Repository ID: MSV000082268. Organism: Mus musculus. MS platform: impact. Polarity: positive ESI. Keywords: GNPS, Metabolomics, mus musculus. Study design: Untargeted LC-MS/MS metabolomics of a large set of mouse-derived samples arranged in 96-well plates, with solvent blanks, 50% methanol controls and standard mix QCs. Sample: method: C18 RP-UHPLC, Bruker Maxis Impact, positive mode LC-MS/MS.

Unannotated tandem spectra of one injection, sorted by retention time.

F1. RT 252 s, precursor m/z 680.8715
m/z|Relative
70.066|5
110.070|8
171.075|5
189.085|8
217.080|18
229.153|100
230.156|14
251.148|6
316.147|6
365.191|5
494.232|5
559.231|6
672.314|6

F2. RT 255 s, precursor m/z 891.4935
m/z|Relative
136.074|44
169.132|15
181.096|28
183.147|11
197.127|14
211.142|12
258.106|11
264.132|7
275.100|13
292.126|75
293.130|12
310.210|8
342.236|34
343.239|7
421.168|57
422.171|13
617.287|12
681.412|29
681.914|25
682.415|11
730.371|17
731.375|7
745.933|10
746.434|9
787.393|6
825.946|9
826.448|9
891.493|100

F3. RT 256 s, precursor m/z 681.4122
m/z|Relative
70.065|9
155.080|4
169.132|100
170.135|12
183.148|18
197.127|64
198.130|8
211.142|13
229.152|8
310.210|13
342.236|20
343.238|4
367.231|7
461.265|4
496.801|5
510.799|12
511.300|7
559.325|10
559.826|8
615.865|8
616.368|9
681.413|36

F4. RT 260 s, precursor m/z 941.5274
m/z|Relative
136.074|44
169.132|13
181.095|27
183.147|8
197.126|13
211.142|13
231.168|14
258.106|9
275.100|12
292.126|68
293.129|11
421.167|54
422.170|12
441.303|22
615.865|13
616.366|8
617.286|13
730.370|19
730.945|20
731.446|16
787.391|8
825.945|19
826.446|17
826.948|9
882.486|15
882.988|15
883.490|9
941.528|100

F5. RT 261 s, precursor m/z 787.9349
m/z|Relative
110.070|5
187.142|65
188.145|8
215.137|28
217.079|4
229.152|100
230.155|15
251.149|5
316.183|5
431.208|9
439.286|4
494.232|4
607.317|5
787.933|6

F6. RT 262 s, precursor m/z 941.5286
m/z|Relative
136.074|46
169.132|14
181.095|28
183.147|8
197.126|13
211.142|14
231.168|15
258.106|10
275.100|12
292.126|72
293.129|11
310.209|8
421.168|56
422.171|12
441.303|23
615.865|13
616.367|9
617.287|13
730.371|20
730.946|22
731.448|17
825.946|20
826.448|18
826.949|9
882.488|16
882.989|15
883.491|9
941.529|100

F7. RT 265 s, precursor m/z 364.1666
m/z|Relative
103.054|21
120.080|100
121.082|7
213.095|4
222.099|9
262.121|7
275.125|4
284.131|5
285.127|8
317.136|7
319.093|5
326.141|47
340.138|4
341.148|4
349.145|5

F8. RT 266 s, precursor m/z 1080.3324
m/z|Relative
136.073|44
159.090|65
231.168|61
233.126|44
257.157|27
261.122|44
292.126|64
315.143|42
357.149|31
420.184|32
462.262|45
464.761|34
521.305|27
635.346|36
635.848|26
643.859|38
644.356|30
699.374|100
699.875|70
700.377|31
772.907|65
773.411|57
773.913|35
815.443|28
829.448|63
829.953|66
830.449|34
928.516|51

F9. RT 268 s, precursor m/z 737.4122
m/z|Relative
70.066|9
110.070|10
171.075|7
183.148|62
184.151|8
189.086|14
211.143|57
212.145|8
217.080|35
245.185|20
251.148|10
316.148|13
342.236|100
343.240|22
445.190|8
461.284|8
461.732|12
510.258|10
552.802|7
559.232|11
566.799|13
567.300|10
607.316|9
615.326|24
615.827|18
616.328|8
672.316|12
706.383|7

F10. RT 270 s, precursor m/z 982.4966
m/z|Relative
120.080|7
217.079|4
226.117|7
296.158|5
323.169|12
331.158|22
395.225|7
428.210|100
429.213|22
526.265|6
575.278|6
673.330|5
809.375|4
922.452|5

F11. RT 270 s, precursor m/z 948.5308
m/z|Relative
136.074|30
169.132|22
181.095|15
183.148|13
197.126|20
211.142|20
231.168|25
245.111|11
279.131|49
292.127|58
307.126|57
308.130|12
310.211|14
435.183|33
436.168|39
441.304|35
615.867|21
616.367|16
632.290|14
730.946|34
731.448|29
731.950|15
745.372|23
833.449|21
833.950|15
889.989|18
890.491|16
948.531|100

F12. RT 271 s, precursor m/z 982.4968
m/z|Relative
120.080|7
195.112|5
217.080|4
226.117|7
278.149|4
296.158|5
323.169|10
331.159|23
395.226|8
428.211|100
429.213|22
526.265|8
575.279|6
673.330|5
809.372|4
922.456|6
942.818|4

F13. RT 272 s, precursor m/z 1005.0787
m/z|Relative
136.074|20
181.096|7
199.179|17
211.142|9
227.174|29
258.106|13
292.127|32
342.236|30
390.236|15
405.210|8
407.262|9
421.169|28
518.293|19
534.251|15
619.340|10
647.335|49
648.338|18
681.413|12
681.914|8
799.477|7
843.454|9
891.494|8
891.995|7
939.030|7
956.539|11
995.595|14
996.598|7
1005.079|100

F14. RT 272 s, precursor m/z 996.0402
m/z|Relative
105.064|8
120.080|7
216.096|54
229.152|100
230.156|11
259.127|10
284.157|10
285.117|34
302.170|9
303.128|42
370.205|9
388.217|8
392.192|8
398.200|25
416.216|10
439.288|14
481.237|12
499.246|21
517.259|17
594.316|7
612.331|15
630.338|8
640.361|7
689.427|7
881.966|7
922.456|12
987.031|8
996.037|53

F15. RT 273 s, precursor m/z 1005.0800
m/z|Relative
136.074|30
181.095|14
183.147|10
199.180|25
211.142|15
227.174|46
258.107|21
292.127|47
342.236|43
390.237|23
405.211|11
407.261|13
421.169|40
422.172|9
518.293|28
534.251|18
619.339|13
647.335|61
648.338|22
681.412|15
681.917|10
799.478|10
843.454|13
891.495|11
956.539|14
995.595|16
996.601|9
1005.079|100

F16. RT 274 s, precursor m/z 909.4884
m/z|Relative
136.074|8
197.126|8
217.131|10
235.143|12
245.112|100
246.115|11
263.137|7
296.194|8
308.195|9
340.159|9
342.179|16
391.231|6
409.243|7
427.268|6
455.262|17
472.288|8
537.299|8
555.325|6
583.319|36
584.322|13
620.335|6
638.347|14
700.356|6
756.894|6
827.424|19
828.426|9
887.958|6
888.461|6

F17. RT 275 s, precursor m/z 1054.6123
m/z|Relative
136.074|15
199.179|12
211.142|7
227.174|24
231.168|7
258.106|11
292.127|25
390.236|12
405.210|7
407.263|7
421.169|24
441.304|21
518.294|18
534.251|13
619.340|9
647.335|48
648.338|17
730.948|8
843.455|9
939.030|12
939.532|11
940.033|6
941.030|6
956.538|12
957.542|6
995.572|10
996.074|10
1054.613|100

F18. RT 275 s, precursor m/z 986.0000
m/z|Relative
120.080|15
195.111|8
212.138|5
217.080|6
226.117|14
278.148|9
296.158|11
323.169|19
331.159|24
345.174|12
367.231|6
377.216|5
395.226|15
428.211|100
429.213|26
430.216|5
442.226|53
443.229|12
526.266|13
575.276|6
672.314|5
673.331|8
809.371|7
872.771|5
922.457|9
923.458|5
942.816|6
943.151|7

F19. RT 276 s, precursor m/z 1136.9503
m/z|Relative
147.075|8
260.159|8
296.195|4
342.179|10
427.266|4
455.263|14
504.277|7
601.329|100
602.332|34
603.333|7
638.345|8
700.395|8
887.960|6
888.461|5
933.533|4
1032.601|9
1033.603|6

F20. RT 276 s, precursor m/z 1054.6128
m/z|Relative
136.074|20
181.096|7
199.179|15
211.142|8
227.174|28
231.169|8
258.106|13
292.127|29
390.236|14
405.211|8
407.262|8
421.169|28
441.304|23
518.294|19
534.252|14
619.341|11
647.335|52
648.338|19
730.946|9
731.449|7
843.455|11
939.030|13
939.532|13
940.034|7
956.538|13
995.572|10
996.074|10
1054.613|100

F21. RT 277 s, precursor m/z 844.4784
m/z|Relative
110.070|6
183.148|36
187.142|100
188.146|11
211.142|40
212.146|6
215.137|46
216.140|6
217.080|6
245.184|12
251.149|6
316.150|5
316.183|10
342.236|97
343.239|21
413.201|6
431.210|17
461.284|5
494.233|5
502.285|5
530.279|6
552.372|11
607.315|7
673.862|6
722.390|7
779.433|6
809.372|7
844.479|17

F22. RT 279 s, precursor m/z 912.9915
m/z|Relative
120.080|8
136.074|12
162.074|8
197.127|10
216.096|7
217.132|13
235.141|13
245.125|14
259.127|100
260.130|11
263.135|7
296.196|10
308.196|6
340.160|11
342.179|15
391.230|6
409.239|9
428.210|12
453.241|7
455.262|18
472.287|10
537.296|7
583.320|37
584.322|12
620.333|7
638.345|13
841.438|16
842.441|7

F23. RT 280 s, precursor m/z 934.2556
m/z|Relative
120.080|12
136.074|17
197.127|17
199.107|17
217.133|19
226.117|10
227.100|34
229.116|12
235.141|18
245.125|18
263.137|11
296.195|12
308.194|13
340.159|11
342.179|21
344.179|100
345.182|22
409.242|11
442.226|34
455.260|26
472.288|11
583.319|54
584.322|21
638.345|24
887.957|10
888.462|11
926.493|27
927.495|18

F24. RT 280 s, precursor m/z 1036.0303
m/z|Relative
120.080|11
187.142|14
195.110|5
212.137|6
215.137|7
226.116|9
278.148|5
296.158|6
323.169|17
331.158|21
340.220|12
345.174|8
377.215|4
395.225|10
428.211|100
429.214|22
430.216|4
431.211|4
442.227|33
443.229|7
526.265|10
575.279|6
673.333|6

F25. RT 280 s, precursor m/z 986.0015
m/z|Relative
120.080|25
129.101|8
195.112|10
212.137|9
216.094|9
217.081|9
217.131|7
226.116|23
245.125|9
278.149|10
296.158|17
323.169|28
331.158|12
345.174|27
377.216|10
395.226|21
428.211|63
429.214|14
442.226|100
443.228|24
498.271|7
526.266|24
527.271|7
673.329|13
809.374|9
922.454|12
942.812|8
943.152|8

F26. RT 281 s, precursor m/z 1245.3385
m/z|Relative
199.106|7
227.101|21
229.116|5
247.128|5
342.179|7
344.179|100
345.182|17
454.224|6
455.261|12
472.238|9
472.290|6
555.325|5
583.319|47
584.321|16
585.322|5
638.347|10
682.385|4
887.962|6
888.463|6
926.492|20
927.496|10
1032.601|9
1033.603|5

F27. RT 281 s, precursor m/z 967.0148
m/z|Relative
136.074|21
197.127|22
199.106|22
217.132|23
227.101|66
235.142|29
245.126|24
249.125|25
263.137|21
296.195|24
308.194|17
326.169|42
342.179|28
409.242|19
455.261|37
472.288|16
475.218|85
476.221|19
537.298|22
583.320|100
584.322|34
620.336|16
638.346|42
756.895|19
809.413|19
887.961|26
888.462|26
908.481|19

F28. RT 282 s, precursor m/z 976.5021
m/z|Relative
136.074|85
217.132|91
226.117|25
227.101|24
235.142|100
236.146|19
245.127|58
263.137|69
326.169|20
340.159|53
360.189|28
453.243|30
475.218|47
578.294|23
638.343|21
700.352|34
700.854|25
709.696|40
710.028|48
710.362|28
756.896|34
757.397|30
816.430|24
887.961|26
888.462|29
910.718|29
910.969|33
911.219|22

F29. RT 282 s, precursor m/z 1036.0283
m/z|Relative
120.080|18
187.143|19
195.111|11
212.138|10
215.136|7
226.117|14
278.147|8
295.175|9
296.159|11
323.169|30
324.172|7
331.159|21
345.173|13
367.232|7
377.216|7
392.190|17
395.226|17
410.200|14
428.211|100
429.213|25
442.227|54
443.230|11
491.257|11
526.266|16
640.361|28
641.362|10
645.339|7
673.334|15

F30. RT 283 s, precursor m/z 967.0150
m/z|Relative
136.074|17
197.127|19
199.106|23
217.132|23
227.101|65
235.143|31
245.126|24
249.125|23
263.137|22
296.194|25
326.169|39
340.160|20
342.179|27
409.241|17
455.262|38
472.288|18
475.219|82
537.298|20
583.319|100
584.322|31
638.347|40
700.355|18
756.895|19
809.413|20
887.962|26
888.462|26
908.481|18
933.535|17

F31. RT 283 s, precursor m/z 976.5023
m/z|Relative
70.065|16
120.080|20
136.075|87
217.132|100
226.116|31
227.102|27
235.143|100
245.126|52
263.136|66
326.169|19
340.158|64
360.188|25
453.241|27
475.219|44
578.294|26
638.344|20
700.353|34
700.852|27
709.697|27
710.029|44
710.364|25
756.896|26
757.395|30
816.430|20
888.458|18
910.717|22
910.968|25
911.220|20

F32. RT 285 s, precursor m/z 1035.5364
m/z|Relative
120.080|21
187.106|11
212.138|13
226.118|14
278.147|11
295.138|13
295.173|11
296.159|15
323.169|43
382.204|9
392.190|56
393.193|12
395.226|19
410.200|32
428.212|19
442.227|17
491.257|32
509.269|11
526.267|20
543.308|13
640.362|100
641.365|32
673.330|19
787.430|10
809.371|11
922.456|14
942.815|13
943.151|9

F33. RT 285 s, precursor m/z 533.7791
m/z|Relative
70.065|7
120.080|100
121.084|9
141.101|6
169.096|14
180.100|55
181.103|10
199.107|16
201.120|5
217.132|32
218.133|7
219.148|32
227.101|40
228.104|5
245.126|23
246.130|4
247.141|16
279.170|6
288.171|5
298.171|5
316.163|10
318.179|7
326.167|14
374.167|9
415.229|5
471.219|11
472.222|4
473.236|6

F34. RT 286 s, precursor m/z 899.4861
m/z|Relative
70.066|6
120.080|10
129.100|7
169.133|7
187.142|8
197.126|10
217.132|12
226.116|12
245.112|100
246.115|12
263.136|9
296.195|7
337.222|8
340.159|21
342.178|14
365.215|12
427.267|7
453.242|12
455.261|17
472.288|8
555.325|7
583.320|38
584.322|12
609.335|8
638.346|14
827.423|23
828.429|10
871.463|7

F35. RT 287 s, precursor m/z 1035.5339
m/z|Relative
120.080|20
159.112|10
187.106|10
212.137|11
226.117|16
295.139|15
296.157|10
323.170|46
367.230|10
392.190|59
393.193|13
395.226|22
410.199|33
428.212|14
442.229|13
481.273|10
491.258|35
492.258|11
509.268|11
526.266|21
543.307|14
640.361|100
641.363|34
673.331|16
809.374|12
922.455|14
942.818|14
943.152|11

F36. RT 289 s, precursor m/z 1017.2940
m/z|Relative
70.065|25
120.080|69
129.103|33
136.075|30
144.064|25
161.090|54
187.141|36
197.126|24
201.123|57
227.099|58
249.123|24
259.125|41
274.171|29
296.193|24
300.189|57
323.170|27
326.169|61
340.158|30
342.179|34
355.194|30
392.190|32
410.202|30
455.263|31
475.218|76
484.311|25
583.321|100
584.323|36
638.348|45

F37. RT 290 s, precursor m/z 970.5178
m/z|Relative
120.080|27
129.100|16
136.074|18
164.073|27
197.127|23
199.106|19
217.132|24
226.116|24
227.101|46
235.141|19
245.127|26
263.139|40
296.193|18
323.170|17
326.169|38
331.157|30
342.180|21
428.211|100
429.213|27
442.226|23
455.263|24
489.236|41
583.320|71
584.323|26
638.348|28
809.410|19
887.963|17
888.461|18

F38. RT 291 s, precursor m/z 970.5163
m/z|Relative
120.080|21
129.101|16
136.074|15
164.073|19
169.132|14
195.111|14
197.127|16
217.133|21
226.117|21
227.102|33
235.142|16
245.126|20
263.138|23
323.168|20
326.168|29
331.159|31
342.178|16
395.228|14
428.210|100
429.214|25
442.226|27
455.260|18
489.233|25
583.319|45
584.324|16
638.349|18
887.959|14
904.138|16

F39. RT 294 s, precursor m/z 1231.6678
m/z|Relative
199.107|7
217.133|5
227.101|20
229.117|6
296.195|6
340.159|8
342.178|10
344.179|100
345.182|16
365.215|6
395.262|5
454.229|7
455.261|13
472.236|9
472.288|6
583.319|53
584.322|19
638.348|17
639.347|7
682.386|6
867.958|7
868.461|6
871.461|9
926.490|29
927.495|15
933.529|6
1032.597|18
1033.606|8

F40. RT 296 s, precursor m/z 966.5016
m/z|Relative
86.097|14
120.080|24
129.101|24
136.075|20
195.112|15
216.097|14
217.132|33
226.116|39
227.101|30
235.143|18
245.126|20
263.137|22
323.168|24
326.168|22
331.159|34
340.160|32
365.217|16
367.230|13
395.226|15
428.211|100
429.215|25
442.226|26
453.244|16
471.289|14
475.218|36
526.266|14
583.320|23
904.140|15

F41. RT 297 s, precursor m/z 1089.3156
m/z|Relative
120.080|31
187.143|30
212.138|18
219.131|19
226.118|23
295.138|16
296.158|19
323.169|77
324.170|17
392.191|84
393.193|22
395.226|32
410.201|53
411.205|16
428.212|38
442.225|26
473.273|83
474.275|29
481.272|16
491.259|59
509.268|17
526.266|32
527.277|17
543.310|18
640.362|100
641.366|31
673.336|27
840.480|25

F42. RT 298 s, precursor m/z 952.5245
m/z|Relative
199.105|24
216.097|25
217.132|27
226.117|32
227.101|77
231.169|21
245.126|31
263.137|21
296.193|22
326.168|41
340.159|70
342.179|33
365.217|24
392.191|19
453.243|40
455.261|39
457.262|65
472.289|19
583.319|100
584.325|29
609.337|22
638.344|46
809.415|29
834.464|21
868.458|20
871.465|24
908.480|19
933.534|31

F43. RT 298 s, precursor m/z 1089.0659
m/z|Relative
120.080|37
187.142|22
212.139|19
219.132|17
226.118|16
295.137|19
296.158|21
313.149|16
323.168|69
367.231|16
382.206|17
392.190|97
393.193|22
395.225|35
410.201|60
428.212|27
442.224|21
473.272|42
491.257|60
492.260|19
509.269|28
526.264|29
640.362|100
641.362|34
673.330|24
840.479|26
841.479|17
942.819|17

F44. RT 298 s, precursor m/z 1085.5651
m/z|Relative
120.080|47
187.143|24
212.138|19
219.132|17
226.117|21
295.139|19
295.173|16
296.157|20
313.146|17
323.170|65
382.205|17
392.190|100
393.193|20
395.225|31
410.200|61
411.203|15
428.211|24
442.226|21
473.273|45
474.275|22
491.258|57
509.266|29
526.267|38
622.349|18
640.361|79
641.365|26
673.332|26
840.479|35

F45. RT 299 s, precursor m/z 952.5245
m/z|Relative
120.080|26
199.107|29
216.096|35
217.131|33
226.117|42
227.101|87
231.169|24
245.127|30
263.137|26
326.169|49
337.220|21
340.158|73
342.180|35
365.216|34
392.190|27
453.242|40
455.262|45
457.262|100
537.298|21
583.320|99
584.323|38
609.333|28
638.349|53
640.363|23
809.411|25
871.464|26
908.479|22
933.532|30

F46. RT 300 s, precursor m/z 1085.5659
m/z|Relative
120.080|43
187.142|21
212.138|25
219.132|27
226.118|23
295.138|23
296.157|21
323.168|77
392.191|100
393.191|19
395.225|33
410.200|69
428.210|31
442.229|29
481.274|15
491.256|67
492.260|19
509.268|28
526.265|34
622.349|26
640.363|86
641.364|25
673.330|27
840.477|43
841.478|19
922.457|17
942.819|16
1074.557|15

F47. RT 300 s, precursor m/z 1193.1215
m/z|Relative
105.066|13
120.080|8
181.060|8
188.101|7
216.097|59
226.116|8
285.117|24
303.128|35
323.169|18
326.170|7
392.189|13
395.226|11
398.202|17
410.202|22
416.210|8
491.256|16
499.247|11
509.268|10
517.260|10
526.270|8
543.309|12
612.331|7
640.362|100
641.364|31
642.369|9
673.332|10
787.433|8
1193.117|9

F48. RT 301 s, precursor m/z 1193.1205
m/z|Relative
105.066|14
120.080|9
181.061|8
188.101|7
199.069|8
216.096|63
226.117|7
285.118|24
303.128|31
323.169|19
326.169|13
370.206|7
392.188|16
395.225|9
398.200|19
410.200|21
416.210|9
491.259|18
499.246|11
509.270|16
517.255|10
526.268|11
543.308|13
640.362|100
641.363|32
642.369|7
673.331|9
787.428|10

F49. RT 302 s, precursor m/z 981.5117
m/z|Relative
120.080|100
129.102|92
136.074|41
169.134|37
183.148|44
187.140|43
216.095|40
216.132|73
217.133|64
226.116|46
226.153|42
227.103|42
245.126|47
296.160|43
323.171|59
326.171|61
328.165|41
340.158|37
354.213|41
367.230|38
392.189|47
395.225|41
527.275|43
583.321|64
640.358|49
904.474|57
979.494|46
979.741|39

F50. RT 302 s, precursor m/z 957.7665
m/z|Relative
120.080|27
164.073|50
216.096|47
217.132|24
226.117|43
227.102|75
235.140|22
245.127|32
263.140|49
296.194|23
326.169|65
340.159|80
342.178|33
365.215|29
392.192|24
453.242|35
455.262|37
489.234|69
583.321|100
584.324|37
609.336|27
638.344|39
640.359|27
809.413|26
834.462|23
868.457|22
908.480|24
933.531|30

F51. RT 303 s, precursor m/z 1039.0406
m/z|Relative
120.080|52
146.117|22
187.108|16
195.110|16
212.139|21
226.118|27
245.126|15
278.148|15
295.138|20
295.173|15
296.157|18
323.169|72
382.204|14
392.191|100
393.189|21
395.225|31
410.201|58
428.215|16
442.220|14
481.272|16
491.259|47
492.258|15
526.266|35
640.363|38
654.375|53
655.379|20
673.332|25
809.373|15
